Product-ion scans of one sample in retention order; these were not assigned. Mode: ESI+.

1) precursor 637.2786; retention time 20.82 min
strong (>30%): 581.236 582.241
medium (5-30%): 525.188 583.244 393.080 337.015 581.477 393.167 422.253

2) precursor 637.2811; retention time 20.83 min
strong (>30%): 581.234
medium (5-30%): 582.250 337.018 393.095 525.174 583.260 337.055
weak (<5%): 526.196 145.050 635.403

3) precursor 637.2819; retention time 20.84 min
strong (>30%): 581.240 582.247
medium (5-30%): 525.173 147.112 526.211 393.119

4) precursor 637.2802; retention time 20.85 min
strong (>30%): 581.234
medium (5-30%): 582.239 525.203 583.244 471.206 582.355 583.305

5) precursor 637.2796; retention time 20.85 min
strong (>30%): 581.238 582.242
medium (5-30%): 525.185 581.451 393.093 635.436

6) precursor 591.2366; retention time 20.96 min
strong (>30%): 69.077

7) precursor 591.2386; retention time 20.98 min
strong (>30%): 446.858 313.273 589.294 531.222

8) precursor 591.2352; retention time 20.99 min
strong (>30%): 589.253 99.084 159.124

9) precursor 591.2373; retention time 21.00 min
strong (>30%): 313.274

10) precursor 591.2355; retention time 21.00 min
strong (>30%): 589.308 575.579

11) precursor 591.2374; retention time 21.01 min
strong (>30%): 533.254 589.235 248.229 515.611

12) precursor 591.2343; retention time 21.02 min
strong (>30%): 589.196 459.805 579.160

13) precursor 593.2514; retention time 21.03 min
strong (>30%): 591.259
medium (5-30%): 533.270 486.566 534.243
weak (<5%): 550.402 526.885

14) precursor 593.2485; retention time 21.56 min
strong (>30%): 248.158
medium (5-30%): 313.281 566.341 533.256 567.344

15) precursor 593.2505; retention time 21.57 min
strong (>30%): 566.347 248.167 533.253 534.317 249.169 167.106 534.268 153.118

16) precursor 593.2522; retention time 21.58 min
strong (>30%): 533.265 248.163 566.341 167.107
medium (5-30%): 565.275 576.797

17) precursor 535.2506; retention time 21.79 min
strong (>30%): 434.220 403.209

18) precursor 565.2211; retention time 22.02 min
strong (>30%): 107.081 270.131 503.243 503.416

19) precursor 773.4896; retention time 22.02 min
strong (>30%): 611.458 612.469 773.500
medium (5-30%): 333.244 335.267 161.130 259.203 241.191 613.451 593.488

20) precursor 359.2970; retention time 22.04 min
strong (>30%): 71.086 95.086 85.101 81.069 97.101 83.086 109.100
medium (5-30%): 123.117 267.265 341.297

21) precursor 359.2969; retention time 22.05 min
strong (>30%): 71.085 85.101 95.085 97.102 83.085
medium (5-30%): 81.070 109.102 123.116 341.310 111.117

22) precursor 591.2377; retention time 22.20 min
strong (>30%): 313.279 333.250 314.276 259.205 334.253 161.142 531.211
medium (5-30%): 532.224

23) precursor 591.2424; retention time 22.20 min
strong (>30%): 313.269 259.210 333.237 121.101 161.151 191.133

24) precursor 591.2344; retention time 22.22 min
strong (>30%): 313.277 259.207 231.202 133.098 119.086 580.900 147.116 161.127 91.053 447.316

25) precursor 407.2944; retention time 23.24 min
strong (>30%): 179.108
medium (5-30%): 107.085 133.103 161.096 135.115 162.098 180.124 121.063 137.097 134.100

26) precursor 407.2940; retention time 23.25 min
strong (>30%): 179.106
medium (5-30%): 161.095 133.103 93.071 121.064 162.097 180.108 135.114 135.140 69.069

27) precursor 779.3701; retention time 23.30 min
strong (>30%): 761.402 762.384 403.249
medium (5-30%): 763.341

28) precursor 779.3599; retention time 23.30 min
strong (>30%): 761.386 762.393 761.467 549.824
medium (5-30%): 777.404 184.069 291.285

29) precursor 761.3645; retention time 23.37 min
strong (>30%): 729.370 730.372 81.077 283.200 166.118

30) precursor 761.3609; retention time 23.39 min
strong (>30%): 729.353 759.427

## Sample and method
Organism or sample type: Eremophila arachnoides
MS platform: micrOTOF-Q II
Setting: eremean
Material: leaf extract
Phylogenetic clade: h3
Project: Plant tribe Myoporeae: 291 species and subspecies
